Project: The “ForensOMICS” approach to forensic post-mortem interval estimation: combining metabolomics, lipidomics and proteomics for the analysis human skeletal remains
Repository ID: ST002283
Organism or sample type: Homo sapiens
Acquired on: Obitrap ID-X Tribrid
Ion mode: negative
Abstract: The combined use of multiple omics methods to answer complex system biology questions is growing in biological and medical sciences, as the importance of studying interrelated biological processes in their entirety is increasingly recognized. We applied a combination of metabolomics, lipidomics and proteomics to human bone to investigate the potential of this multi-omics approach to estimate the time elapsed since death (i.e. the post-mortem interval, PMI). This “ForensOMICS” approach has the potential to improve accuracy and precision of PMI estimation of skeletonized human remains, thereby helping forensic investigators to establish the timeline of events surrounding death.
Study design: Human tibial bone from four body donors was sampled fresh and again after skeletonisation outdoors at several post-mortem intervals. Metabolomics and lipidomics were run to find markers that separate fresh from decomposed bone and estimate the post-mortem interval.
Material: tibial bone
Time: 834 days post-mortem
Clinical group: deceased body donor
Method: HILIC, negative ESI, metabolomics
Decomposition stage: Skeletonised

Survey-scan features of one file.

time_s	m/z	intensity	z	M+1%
471	394.261	1.4e5	-	-
471	895.776	1.0e5	1	66
471	673.461	8.5e4	1	51
471	667.447	6.0e4	-	-
471	761.447	5.6e4	-	-
471	730.537	4.9e4	1	54
471	735.432	4.8e4	-	-
471	767.464	3.8e4	1	60
471	698.583	3.7e4	-	-
472	618.521	1.9e5	1	40
472	607.456	1.2e5	1	41
472	605.475	1.1e5	-	-
472	693.460	7.7e4	1	59
472	597.427	5.5e4	1	53
472	829.435	5.4e4	-	-
472	803.419	5.4e4	1	39
473	639.558	1.5e5	-	-
473	666.577	1.3e5	1	44
473	696.538	4.4e4	-	-
473	845.414	3.7e4	-	-
473	644.360	3.7e4	-	-
473	920.597	3.4e4	-	-
473	635.571	1.1e5	-	-
473	942.777	8.7e4	1	61
473	709.361	4.5e4	-	-
474	789.610	9.5e4	1	43
474	705.532	6.3e4	1	57
475	356.279	1.9e5	1	24
475	412.121	6.2e4	-	-
475	640.551	1.6e5	1	63
475	630.521	8.4e4	1	58
475	640.433	4.3e4	1	38
476	531.440	5.2e4	1	44
477	841.640	4.0e4	1	64
478	603.482	9.3e4	1	30
478	898.750	1.5e5	1	56
479	661.552	7.9e4	1	52
479	638.534	4.4e4	1	61
480	614.534	6.0e4	1	62
480	604.506	4.2e4	1	32
